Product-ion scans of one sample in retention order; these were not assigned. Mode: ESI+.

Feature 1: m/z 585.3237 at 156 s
m_z = [86.0632,131.0912,199.0883,226.1024,227.0856,229.1013,242.1338,247.1134,344.1720,345.1753]
I = [139,201,424,126,615,286,151,116,999,222]

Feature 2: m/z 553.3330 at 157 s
m_z = [70.0293,120.0529,136.0497,147.0518,183.1284,211.1259,227.0859,244.1136,245.0987,553.3327]
I = [79,75,102,213,159,250,70,999,409,99]

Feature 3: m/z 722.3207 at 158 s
m_z = [226.1015,267.1023,295.0989,323.1609,328.1560,331.1512,392.1566,428.2082,429.2111,722.3205]
I = [63,86,49,74,53,181,88,999,231,67]

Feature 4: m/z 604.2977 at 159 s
m_z = [136.0498,169.1115,197.1092,227.0860,233.1121,261.1093,326.1608,360.1831,489.2310,604.2978]
I = [579,668,680,901,727,999,866,390,750,480]

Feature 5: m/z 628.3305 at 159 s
m_z = [155.0578,186.1031,187.0510,217.1006,243.1183,255.1195,283.1161,284.1117,415.2125,416.2159]
I = [244,201,100,107,182,90,176,537,999,261]

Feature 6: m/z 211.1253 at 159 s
m_z = [70.0294,86.0633,98.0288,114.0624,138.1019,153.0416,154.0497,155.1303,183.1282,211.1254]
I = [318,230,242,142,490,132,999,179,345,471]

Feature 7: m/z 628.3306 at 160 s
m_z = [155.0577,186.1031,187.0509,217.1005,243.1181,256.1152,283.1160,284.1116,415.2123,416.2155]
I = [300,215,113,122,191,94,163,591,999,260]

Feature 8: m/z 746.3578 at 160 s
m_z = [217.1156,244.1139,244.1499,259.0603,284.1113,497.2769,682.3577,683.3615,743.4034,746.3570]
I = [533,168,854,162,252,178,669,299,483,999]

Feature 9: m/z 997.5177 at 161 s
m_z = [314.1603,363.1697,428.2091,474.2061,475.2092,571.2614,656.3523,684.3481,685.3511,997.5168]
I = [234,78,88,495,115,95,143,771,275,999]

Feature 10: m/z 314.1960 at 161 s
m_z = [72.0449,86.0632,98.0652,112.0831,141.1133,155.0941,156.0975,169.1111,197.1089,201.1041]
I = [36,91,176,267,94,999,75,175,65,550]

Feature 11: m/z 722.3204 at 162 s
m_z = [226.1017,267.1021,295.0991,323.1606,331.1513,341.1723,392.1573,428.2083,429.2110,722.3190]
I = [74,96,56,74,198,69,87,999,241,68]

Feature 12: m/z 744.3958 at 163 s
m_z = [114.0624,147.0519,213.1416,233.1118,241.1389,244.1135,245.1157,284.1113,504.2417,742.4003]
I = [95,84,152,106,153,999,139,81,245,103]

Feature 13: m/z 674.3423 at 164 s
m_z = [197.1089,206.0988,227.0857,245.1005,326.1607,331.1552,430.2276,441.2296,559.2747,674.3461]
I = [217,999,245,158,364,258,292,190,273,340]

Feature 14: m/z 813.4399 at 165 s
m_z = [183.1284,211.1259,217.1011,294.1693,312.1809,318.1554,528.3006,529.3037,597.3238,813.4390]
I = [232,308,482,221,918,459,999,290,615,267]

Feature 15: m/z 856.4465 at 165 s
m_z = [244.1137,284.1115,369.2057,397.2016,398.2049,496.2735,610.3198,643.3305,644.3336,856.4452]
I = [203,577,204,568,116,259,116,999,337,201]

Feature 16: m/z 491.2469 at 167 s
m_z = [70.0293,116.0421,136.0497,183.1284,211.1256,233.1119,261.1089,263.1248,279.1210,376.1790]
I = [337,291,684,665,711,999,525,644,377,181]

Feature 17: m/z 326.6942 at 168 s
m_z = [70.0291,86.0634,128.0799,130.0231,147.0517,169.1111,185.1441,213.1413,227.0856,244.1133]
I = [340,296,493,333,639,562,478,272,252,999]

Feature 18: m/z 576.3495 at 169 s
m_z = [110.0419,116.0421,178.1126,183.1284,211.1258,223.1380,224.1409,251.1351,326.1969,576.3494]
I = [395,150,224,681,755,999,149,814,376,170]

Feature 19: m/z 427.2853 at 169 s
m_z = [70.0292,86.0632,128.0796,169.1112,183.1282,185.1441,197.1088,211.1256,215.1209,216.1241]
I = [161,111,68,132,94,125,50,91,999,129]

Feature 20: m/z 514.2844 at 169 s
m_z = [70.0292,72.0452,159.0531,183.1283,187.0507,229.1377,230.1410,241.1024]
I = [87,36,144,48,123,999,152,21]

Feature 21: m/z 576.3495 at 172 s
m_z = [110.0417,116.0419,178.1126,183.1283,211.1258,223.1380,229.1377,244.1133,251.1350,326.1968]
I = [388,158,226,692,769,999,170,278,813,375]

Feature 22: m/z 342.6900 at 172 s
m_z = [70.0292,86.0635,133.0343,183.1287,213.0685,215.1210,216.1242,230.0966,243.1181,244.1217]
I = [172,397,102,73,320,849,101,223,999,132]

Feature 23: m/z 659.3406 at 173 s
m_z = [70.0292,171.0909,217.1157,245.0982,246.1015,268.1517,392.1747,489.2306,490.2343,657.3224]
I = [54,40,236,999,131,90,56,147,51,76]

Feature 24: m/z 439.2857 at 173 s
m_z = [70.0292,86.0633,98.0287,126.0278,183.1282,211.1259,229.1378,230.1412,326.1969,327.2000]
I = [172,94,75,91,218,137,999,151,710,150]

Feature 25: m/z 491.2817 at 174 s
m_z = [70.0293,120.0527,136.0497,183.1286,217.1156,227.0856,229.1378,235.1277,245.1126,246.1157]
I = [264,284,464,152,158,148,856,167,999,163]

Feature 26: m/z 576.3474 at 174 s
m_z = [120.0527,147.0518,183.1284,191.0977,211.1257,219.0951,223.1381,244.1134,245.1154,251.1351]
I = [109,298,193,130,193,158,231,999,119,175]

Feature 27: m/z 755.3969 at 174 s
m_z = [184.0872,212.0847,213.0875,229.1380,230.1411,244.1136,343.1883,440.2451,441.2482,527.2435]
I = [116,680,74,999,130,297,84,750,197,80]

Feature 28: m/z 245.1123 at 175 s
m_z = [70.0294,98.0287,103.0238,120.0527,153.0417,154.0497,155.0531,172.0898,217.1158,245.1128]
I = [137,199,90,815,129,999,58,166,73,89]

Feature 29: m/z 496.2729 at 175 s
m_z = [70.0292,183.0556,183.1283,184.1314,211.1256,238.1029,266.0993,267.1020,351.1935,352.1966]
I = [354,198,999,135,97,143,928,159,819,198]

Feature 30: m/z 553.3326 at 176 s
m_z = [70.0291,155.0941,183.0920,195.0930,200.1201,228.1172,229.1379,230.1410,326.1970,327.2001]
I = [47,44,40,39,250,68,797,117,999,228]

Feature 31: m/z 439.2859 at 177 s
m_z = [70.0293,86.0635,98.0285,126.0276,183.1282,211.1258,229.1378,230.1409,326.1970,327.2001]
I = [190,107,64,79,309,176,999,143,578,133]

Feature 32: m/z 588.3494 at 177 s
m_z = [183.1284,199.0883,211.1259,227.0860,229.1379,235.1389,263.1354,326.1965,344.1720,473.2831]
I = [711,231,691,387,306,394,999,273,637,223]

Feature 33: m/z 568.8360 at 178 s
m_z = [70.0293,129.0754,133.0347,213.0688,226.1017,230.0967,231.0996,339.1936,468.2417,469.2425]
I = [74,66,53,139,212,999,133,132,214,60]

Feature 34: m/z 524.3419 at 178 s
m_z = [70.0293,116.0419,169.1113,170.1145,185.1442,197.1089,213.1417,215.1211,310.2009,312.1807]
I = [102,153,999,120,226,651,232,109,155,155]

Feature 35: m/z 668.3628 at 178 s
m_z = [70.0291,184.0874,201.1041,212.0847,229.1380,230.1408,244.1136,245.0985,440.2450,441.2440]
I = [75,88,83,422,999,141,91,102,301,96]

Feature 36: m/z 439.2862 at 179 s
m_z = [70.0292,86.0633,116.0420,183.1283,184.1317,211.1258,212.1288,229.1378,324.2175,326.1970]
I = [180,136,179,999,137,814,115,239,92,111]

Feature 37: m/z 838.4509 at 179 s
m_z = [230.0969,245.1131,252.1194,337.2141,365.2102,366.2131,594.3243,595.3269,609.3395,838.4501]
I = [289,117,119,591,645,136,999,322,269,886]

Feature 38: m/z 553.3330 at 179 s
m_z = [70.0293,126.0275,155.0943,195.0930,200.1202,228.1171,229.1380,230.1411,326.1971,327.2002]
I = [56,43,45,47,238,68,860,125,999,223]

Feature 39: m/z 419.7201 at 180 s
m_z = [70.0293,155.0579,183.1284,213.0690,217.1159,230.0968,245.1132,252.1194,337.2137,399.1960]
I = [283,584,468,282,381,999,249,264,521,229]

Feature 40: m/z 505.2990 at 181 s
m_z = [70.0292,86.0633,136.0498,137.0528,183.1282,229.1377,230.1409,249.1443,250.1475]
I = [113,54,344,35,61,999,148,135,27]

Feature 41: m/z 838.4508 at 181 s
m_z = [230.0969,245.1129,252.1195,337.2141,365.2102,366.2142,594.3243,595.3266,609.3397,838.4500]
I = [345,148,134,627,695,145,999,316,260,775]

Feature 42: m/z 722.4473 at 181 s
m_z = [142.0975,147.0518,244.1136,245.1162,255.1920,283.1888,360.1830,380.2467,440.2455,479.3189]
I = [425,88,999,142,221,423,215,104,196,202]

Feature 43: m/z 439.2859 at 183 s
m_z = [70.0293,86.0633,116.0419,183.1283,184.1311,185.1441,211.1258,213.1414,229.1374,326.1970]
I = [239,291,287,999,125,321,719,160,537,258]

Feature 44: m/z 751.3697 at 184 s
m_z = [166.0637,197.1092,233.1120,261.1092,263.1248,326.1609,360.1837,489.2313,490.2345,751.3694]
I = [265,269,312,499,783,560,290,999,303,897]

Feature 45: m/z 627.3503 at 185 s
m_z = [155.0579,217.1159,229.1381,230.1412,245.1130,286.1637,383.2214,384.2245,530.2950,627.3503]
I = [254,221,937,126,172,417,999,244,95,167]

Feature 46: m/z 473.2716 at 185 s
m_z = [70.0293,120.0526,183.1283,217.1157,218.1188,229.1378,230.1409,245.1129,376.2150]
I = [173,85,53,362,63,999,158,89,44]

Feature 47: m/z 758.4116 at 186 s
m_z = [199.0883,217.1157,227.0857,245.1122,268.1516,344.1727,345.1753,588.3023,589.3049,758.4113]
I = [113,233,351,165,128,999,249,427,185,128]

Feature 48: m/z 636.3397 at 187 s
m_z = [116.0421,120.0528,233.1121,233.1492,234.1154,261.1090,261.1457,262.1124,279.1210,376.1789]
I = [107,133,999,116,157,655,110,120,183,294]

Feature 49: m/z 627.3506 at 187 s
m_z = [155.0579,217.1161,229.1383,230.1413,245.1131,286.1637,383.2217,384.2247,530.2959,627.3498]
I = [283,302,999,131,220,440,971,236,100,149]

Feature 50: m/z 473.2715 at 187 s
m_z = [70.0295,120.0527,183.1283,211.1257,217.1158,218.1183,229.1378,230.1405,245.1128,376.2151]
I = [263,184,216,90,433,74,999,158,146,72]

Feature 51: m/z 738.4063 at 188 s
m_z = [158.0578,184.0871,212.0849,229.1380,230.1411,271.1517,299.1490,343.1887,440.2448,441.2475]
I = [85,94,491,999,131,238,107,70,551,151]

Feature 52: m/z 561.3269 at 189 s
m_z = [183.1283,206.0989,207.1028,210.1053,211.1252,229.1380,238.1028,263.1247,305.1747,360.1830]
I = [165,999,157,121,106,424,100,291,138,256]

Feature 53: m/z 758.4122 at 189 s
m_z = [199.0886,217.1160,227.0857,229.1379,245.1121,268.1518,344.1724,345.1755,588.3019,589.3053]
I = [99,188,274,92,138,96,999,183,300,114]

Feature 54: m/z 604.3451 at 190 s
m_z = [166.0385,183.1282,211.1258,229.1379,251.1350,261.1197,279.1320,326.1967,376.1901,489.2786]
I = [999,635,626,165,241,206,708,292,252,189]

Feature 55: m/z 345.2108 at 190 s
m_z = [70.0292,110.0419,116.0421,166.0385,178.1124,223.1379,229.1380,234.1072,251.1351,252.1385]
I = [238,799,300,223,267,769,214,165,999,153]

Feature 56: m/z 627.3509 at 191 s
m_z = [155.0580,217.1158,229.1380,230.1411,245.1131,286.1638,326.1973,383.2216,384.2245,627.3508]
I = [248,209,999,161,173,418,130,961,231,296]

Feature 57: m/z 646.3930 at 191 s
m_z = [180.0921,181.0951,183.1284,211.1259,293.1850,294.1880,321.1815,322.1844,326.1969,646.3926]
I = [999,105,142,200,499,98,560,117,92,147]

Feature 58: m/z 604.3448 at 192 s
m_z = [166.0385,183.1284,211.1257,229.1379,249.1198,251.1349,261.1196,279.1320,326.1969,376.1906]
I = [999,692,659,499,179,231,210,699,300,223]

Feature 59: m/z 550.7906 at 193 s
m_z = [136.0497,155.0579,183.1286,213.0689,217.1160,230.0969,231.0998,235.1279,337.2141,365.2101]
I = [190,134,145,141,132,999,132,174,363,255]

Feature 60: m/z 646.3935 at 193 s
m_z = [180.0921,181.0954,183.1284,211.1257,229.1381,293.1851,321.1815,322.1845,326.1974,646.3927]
I = [999,102,156,193,162,480,521,100,91,125]

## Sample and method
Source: Staphylococcus sp.
Acquired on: impact HD
Sample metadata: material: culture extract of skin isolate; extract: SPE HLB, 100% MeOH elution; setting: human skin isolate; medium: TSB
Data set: Human Skin Microbiome Isolates
Tags: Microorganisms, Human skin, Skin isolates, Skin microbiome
